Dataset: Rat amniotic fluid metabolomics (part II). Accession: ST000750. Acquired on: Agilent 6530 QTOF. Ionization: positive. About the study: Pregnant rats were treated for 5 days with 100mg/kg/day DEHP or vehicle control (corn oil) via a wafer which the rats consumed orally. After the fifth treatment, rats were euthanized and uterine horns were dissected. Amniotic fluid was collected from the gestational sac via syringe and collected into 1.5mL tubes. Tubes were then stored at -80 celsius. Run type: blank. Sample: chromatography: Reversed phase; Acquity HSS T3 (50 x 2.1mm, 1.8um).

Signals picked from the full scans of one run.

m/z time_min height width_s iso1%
727.564 28.68 5.5e3 14 56
167.064 28.69 5.5e3 19 -
721.589 28.73 7.0e3 105 -
144.981 28.75 3.4e3 4 -
360.324 28.77 3.7e3 55 32
694.563 28.79 4.2e3 64 -
127.981 28.81 5.2e3 28 -
127.956 28.83 7.4e3 28 -
722.592 28.86 3.7e3 105 -
672.617 28.88 5.5e3 6 51
693.559 28.89 7.6e3 63 -
672.624 28.94 4.7e3 4 -
167.065 28.96 5.2e3 10 -
127.967 28.97 6.9e3 7 -
907.716 28.99 3.7e3 52 66
167.067 29.00 4.8e3 6 -
925.719 29.00 3.5e3 81 80
167.064 29.07 5.5e3 19 -
642.616 29.09 3.9e3 8 46
185.112 29.10 4.1e3 72 -
686.544 29.10 3.4e3 11 -
697.587 29.11 3.7e3 42 -
613.460 29.13 6.6e3 9 54
685.540 29.14 7.2e3 11 -
127.980 29.14 5.4e3 20 -
188.976 29.18 3.5e3 29 -
703.565 29.20 7.2e3 12 59
127.956 29.22 7.3e3 22 -
674.632 29.22 3.7e3 9 32
673.630 29.25 1.4e4 10 -
127.981 29.39 5.2e3 4 -
127.956 29.43 6.4e3 4 -
839.675 29.52 8.5e3 25 -
840.678 29.55 5.4e3 24 -
127.980 29.59 4.8e3 3 -
634.532 29.60 3.9e3 9 55
141.962 29.74 7.5e3 82 -
127.958 29.77 6.5e3 4 -
647.560 29.85 4.7e3 10 48
127.969 29.94 6.0e3 4 -
